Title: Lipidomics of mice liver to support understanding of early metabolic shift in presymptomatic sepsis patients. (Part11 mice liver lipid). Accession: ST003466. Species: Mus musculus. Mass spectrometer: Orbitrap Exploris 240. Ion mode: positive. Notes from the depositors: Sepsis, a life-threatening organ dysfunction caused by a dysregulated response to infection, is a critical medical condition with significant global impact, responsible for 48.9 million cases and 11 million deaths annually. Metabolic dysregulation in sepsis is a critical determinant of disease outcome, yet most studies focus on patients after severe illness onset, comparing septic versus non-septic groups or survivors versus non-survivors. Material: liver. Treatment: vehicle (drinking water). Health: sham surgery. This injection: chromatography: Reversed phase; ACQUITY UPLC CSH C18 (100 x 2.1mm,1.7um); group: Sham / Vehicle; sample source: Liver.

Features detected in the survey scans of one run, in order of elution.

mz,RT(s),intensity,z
241.215,33,6.6e5,-
291.163,33,6.5e5,2
276.158,33,4.6e5,-
522.203,33,4.5e5,-
684.256,33,3.9e5,-
325.113,33,2.9e5,-
315.204,33,1.6e5,-
221.170,33,8.2e5,2
362.759,33,5.2e5,2
441.332,33,4.4e5,1
235.185,33,4.3e5,-
527.158,33,3.3e5,-
469.364,33,3.3e5,-
265.196,33,2.1e5,-
470.368,33,2.1e5,-
371.241,33,1.9e5,-
241.203,33,1.5e5,-
302.196,34,1.3e6,-
768.537,34,6.8e5,1
265.112,34,5.3e5,-
476.307,34,3.1e5,1
629.401,34,2.6e5,-
564.359,34,2.3e5,-
608.385,34,2.0e5,-
283.175,34,9.1e5,-
388.254,34,5.2e5,-
432.280,34,3.5e5,-
327.201,34,3.2e5,-
520.333,34,2.6e5,-
239.149,35,1.0e6,-
227.451,37,1.6e6,-
444.384,38,1.6e6,-
221.074,39,1.7e6,-
254.094,39,1.3e6,-
219.174,39,1.0e6,-
583.378,40,1.4e6,2
292.263,40,1.1e6,-
384.296,40,1.1e6,-
442.337,40,9.1e5,-
348.201,41,7.8e5,-
228.196,41,7.2e5,-
571.284,41,5.1e5,-
235.090,41,3.1e5,-
214.918,41,3.1e5,-
250.178,41,2.7e5,-
220.146,41,2.2e5,-
304.175,42,1.1e6,-
357.215,42,9.6e5,2
377.192,42,3.3e5,-
667.949,42,2.3e5,-
512.416,42,1.5e5,-
308.028,42,1.1e6,-
249.105,42,6.8e5,-
263.085,42,5.9e5,-
206.078,42,3.6e5,-
389.397,42,1.6e5,-
477.380,43,1.3e6,-
421.317,43,1.2e6,-
627.385,44,1.3e6,1
476.267,44,5.2e5,-
219.095,44,1.7e6,-
473.264,44,1.6e6,-
486.266,44,1.5e6,-
441.208,44,1.1e6,-
227.447,44,6.7e5,-
279.123,44,6.5e5,-
325.027,45,1.3e6,-
277.107,45,1.1e6,-
724.967,45,1.0e6,1
483.249,45,7.8e5,-
227.452,45,6.8e5,-
297.133,45,5.6e5,-
282.905,45,4.6e5,-
274.274,45,4.4e5,-
220.934,45,2.9e5,-
585.339,46,9.5e5,-
996.601,46,8.9e5,-
431.206,46,3.7e5,-
208.072,46,5.3e5,-
483.646,47,4.5e5,-
367.104,47,3.3e5,-
530.311,47,3.1e5,-
295.101,48,2.8e5,-
357.023,48,2.0e5,-
315.300,48,2.6e5,-
429.227,48,2.1e5,-
289.180,48,1.5e5,-
390.219,49,5.3e5,-
455.785,49,3.7e5,2
910.563,49,3.1e5,1
547.247,49,2.2e5,-
456.332,49,1.5e5,-
288.290,50,1.8e5,-
214.253,50,1.6e5,-
472.307,50,3.8e5,1
273.185,50,3.1e5,1
399.217,50,2.3e5,-
221.154,50,1.9e5,-
335.133,50,1.5e5,-
253.180,51,4.2e5,-
230.248,52,1.2e6,1
253.264,52,3.2e5,-
533.285,52,1.6e5,-
414.373,52,1.5e5,1
470.290,52,1.1e6,1
397.201,52,4.5e5,-
414.228,52,3.8e5,-
304.300,52,2.7e5,1
792.568,52,2.5e5,1
442.259,52,1.7e5,-
339.153,52,1.7e5,-
263.128,52,1.6e5,-
640.393,53,7.7e5,2
337.075,53,6.3e5,1
297.082,53,5.9e5,1
567.364,53,5.2e5,1
299.062,53,4.0e5,-
748.541,53,3.5e5,1
225.043,53,3.2e5,-
566.324,53,3.1e5,1
450.204,53,2.4e5,-
353.049,53,2.2e5,-
224.063,53,2.2e5,-
427.265,53,2.0e5,3
430.259,53,1.8e5,-
225.061,53,1.7e5,-
506.267,54,1.1e6,1
266.150,54,1.1e6,1
433.178,54,9.5e5,1
210.087,54,9.4e5,1
704.515,54,5.1e5,1
542.324,54,5.0e5,1
478.236,54,3.4e5,1
516.332,54,1.5e5,-
530.348,54,1.5e5,1
660.489,54,6.2e5,1
578.040,54,2.0e5,3
616.463,55,6.9e5,1
572.437,56,6.9e5,1
350.173,56,2.6e5,1
428.389,56,2.4e5,1
456.335,56,1.6e5,-
518.324,57,8.8e5,1
528.411,57,7.2e5,1
597.375,57,2.1e5,2
850.610,57,1.6e5,1
484.384,58,7.3e5,1
806.584,58,2.5e5,1
440.358,59,8.2e5,1
762.557,59,4.5e5,1
503.114,59,3.7e5,1
590.322,59,1.3e6,1
652.292,59,6.4e5,1
718.531,59,5.8e5,1
396.332,59,5.5e5,1
606.296,59,2.3e5,-
720.280,59,1.8e5,-
782.250,59,1.5e5,-
442.295,60,6.3e5,1
850.543,60,6.2e5,1
369.206,60,3.1e5,-
425.775,60,2.6e5,2
399.251,60,2.1e5,-
468.308,60,2.1e5,-
389.397,60,1.8e5,-
550.330,60,1.4e5,-
706.290,60,1.4e5,-
674.505,61,7.0e5,1
352.306,61,2.2e5,-
630.479,61,8.6e5,1
472.342,61,3.5e5,-
633.351,61,2.0e5,-
408.368,61,1.5e5,-
430.404,62,8.3e5,1
566.322,62,8.0e5,1
355.285,62,5.0e5,-
418.353,62,4.8e5,-
548.275,62,4.8e5,1
564.239,62,3.4e5,-
385.274,62,2.3e5,-
586.453,63,9.4e5,1
275.200,63,5.3e5,-
781.982,63,4.2e5,2
628.292,63,3.6e5,-
395.277,63,3.0e5,-
521.657,63,2.4e5,3
350.254,63,1.5e5,-
542.426,63,1.0e6,1
446.400,63,5.1e5,1
448.415,63,1.7e5,-
202.078,64,1.7e6,1
299.078,64,1.7e6,1
494.324,64,1.4e6,1
542.322,64,1.3e6,1
281.051,64,1.2e6,-
224.063,64,9.4e5,-
300.061,64,9.0e5,-
355.070,64,8.7e5,1
225.060,64,7.7e5,-
301.058,64,5.3e5,-
604.292,64,5.0e5,-
448.186,64,4.3e5,-
203.086,64,3.6e5,-
282.050,64,3.4e5,-
248.059,64,2.8e5,-
558.296,64,2.6e5,-
207.033,64,2.5e5,-
420.154,64,2.4e5,-
478.177,64,1.8e5,-
226.042,64,1.7e5,-
610.308,64,1.6e5,-
760.464,64,1.5e5,-
570.356,65,1.5e6,1
225.043,65,1.2e6,-
498.400,65,8.8e5,1
448.342,65,3.6e5,-
227.022,65,3.0e5,-
361.274,65,2.7e5,-
449.346,65,1.8e5,-
379.305,65,1.7e5,-
572.335,65,1.7e5,-
406.139,65,1.5e5,-
514.395,65,1.5e5,-
554.288,65,1.4e5,-
524.275,65,3.3e5,-
540.239,65,1.8e5,-
233.190,65,1.7e5,-
454.374,66,7.8e5,1
335.279,66,3.9e5,1
620.358,66,3.7e5,1
564.296,66,3.3e5,1
732.547,66,2.6e5,1
332.331,66,2.1e5,-
442.353,66,1.9e5,-
592.327,66,1.7e5,-
424.342,67,7.8e5,1
478.293,67,1.4e6,1
291.253,67,2.4e5,-
335.133,67,1.6e5,-
528.309,67,1.6e5,-
410.348,68,6.3e5,1
688.521,68,3.1e5,1
530.288,68,1.7e5,-
482.324,69,4.1e5,1
349.295,69,3.8e5,1
366.322,69,2.3e5,1
600.468,70,3.2e5,1
644.495,70,2.9e5,1
305.269,71,2.2e5,1
318.300,71,1.5e5,-
556.442,71,3.0e5,1
366.337,71,1.6e5,-
301.216,73,1.6e5,-
512.416,73,3.1e5,1
282.279,74,9.4e5,1
300.290,74,6.0e5,1
302.224,74,4.1e5,1
458.348,75,1.9e5,1
468.390,75,3.1e5,1
414.322,76,3.0e5,1
284.331,77,1.9e5,-
548.386,77,1.7e5,1
492.324,77,1.5e5,-
330.337,77,4.9e5,1
370.295,78,5.0e5,1
572.371,78,2.3e5,-
398.327,78,1.9e5,1
227.128,78,1.7e5,-
400.343,79,1.6e5,-
614.483,79,2.6e5,-
644.494,79,1.7e5,-
380.337,79,1.4e5,-
442.368,80,5.5e5,1
580.360,80,3.6e5,1
538.309,80,2.9e5,-
363.311,80,2.1e5,-
600.468,80,2.1e5,-
710.250,80,1.7e5,-
580.292,81,1.0e6,1
534.296,81,8.1e5,-
606.295,81,8.0e5,1
478.329,81,4.7e5,-
650.264,81,3.9e5,-
515.313,81,2.7e5,-
570.458,81,2.6e5,1
648.342,81,2.3e5,-
632.255,81,2.2e5,-
648.279,81,2.1e5,-
302.305,81,2.1e5,-
602.275,81,2.1e5,-
716.267,81,2.1e5,-
227.451,81,1.6e5,-
616.288,81,1.5e5,-
570.264,81,1.4e5,-
594.376,81,3.6e5,1
228.105,81,1.6e5,-
371.241,82,1.7e5,-
309.242,82,1.6e5,-
319.284,82,1.5e5,-
526.431,83,2.8e5,-
449.078,83,2.4e5,-
426.358,83,6.3e5,1
270.316,83,3.8e5,-
431.068,83,1.5e5,-
528.392,84,5.7e5,-
219.174,84,2.4e5,-
560.227,84,2.2e5,-
300.061,85,1.7e6,-
467.125,85,1.4e6,-
203.086,85,6.4e5,-
248.059,85,6.4e5,-
227.022,85,6.1e5,-
548.371,85,3.9e5,1
436.283,85,3.7e5,-
476.275,85,3.4e5,-
538.245,85,2.7e5,-
227.450,85,2.4e5,-
375.096,85,2.3e5,-
432.280,85,1.8e5,-
527.435,85,1.5e5,-
225.061,85,1.6e6,-
494.173,85,1.1e6,1
429.089,85,1.1e6,1
256.300,85,9.9e5,-
301.058,85,9.7e5,-
512.183,85,6.0e5,1
449.115,85,5.0e5,-
552.196,85,4.0e5,-
484.153,85,3.6e5,-
207.033,85,3.4e5,-
226.042,85,3.0e5,-
322.078,85,2.6e5,-
462.147,85,2.2e5,-
342.337,85,2.1e5,-
341.109,85,2.0e5,-
283.030,85,2.0e5,-
227.040,85,1.8e5,-
489.108,85,1.8e5,-
394.353,85,1.7e5,-
239.103,85,1.6e5,-
523.384,85,1.6e5,-
548.301,86,8.2e5,1
576.332,86,4.3e5,1
560.386,86,3.9e5,-
482.405,86,3.3e5,-
590.349,86,1.9e5,-
476.307,86,1.5e5,-
399.311,87,2.6e5,-
620.392,87,2.3e5,-
438.379,87,2.3e5,-
636.424,87,2.1e5,-
214.918,87,3.6e5,-
462.379,87,2.5e5,-
357.300,87,2.2e5,-
424.363,88,2.8e5,-
487.352,89,4.0e5,1
502.291,89,2.3e5,1
368.352,90,4.9e5,1
387.205,90,2.2e5,1
363.311,90,1.6e5,1
523.098,91,4.2e5,1
568.155,91,1.5e5,1
548.371,91,4.2e5,1
540.124,91,2.7e5,1
412.379,93,3.4e5,1
319.284,93,1.6e5,-
654.332,94,1.0e6,1
710.395,94,5.1e5,1
682.364,94,4.5e5,1
355.070,94,3.5e5,1
637.305,94,3.0e5,1
510.356,96,1.1e6,1
259.206,98,6.2e5,1
441.321,99,1.9e5,1
219.174,100,2.8e5,-
504.390,100,2.3e5,1
532.421,100,2.0e5,1
468.309,100,1.7e5,-
481.314,100,1.6e5,1
650.440,103,4.6e5,1
462.313,104,1.5e5,1
464.410,108,2.0e5,1
382.368,109,1.1e6,1
358.368,109,5.9e5,1
300.290,110,2.8e5,1
523.097,112,3.0e5,1
546.353,114,9.9e5,1
662.322,114,5.3e5,1
608.323,114,4.8e5,1
562.327,114,1.8e5,-
634.327,114,1.6e5,-
427.303,115,6.6e5,1
387.310,115,2.4e5,-
450.379,115,2.3e5,1
271.206,118,3.1e5,-
523.097,118,2.8e5,-
268.219,118,2.7e5,-
298.347,119,1.6e6,1
550.387,119,9.5e5,-
396.332,119,2.6e5,-
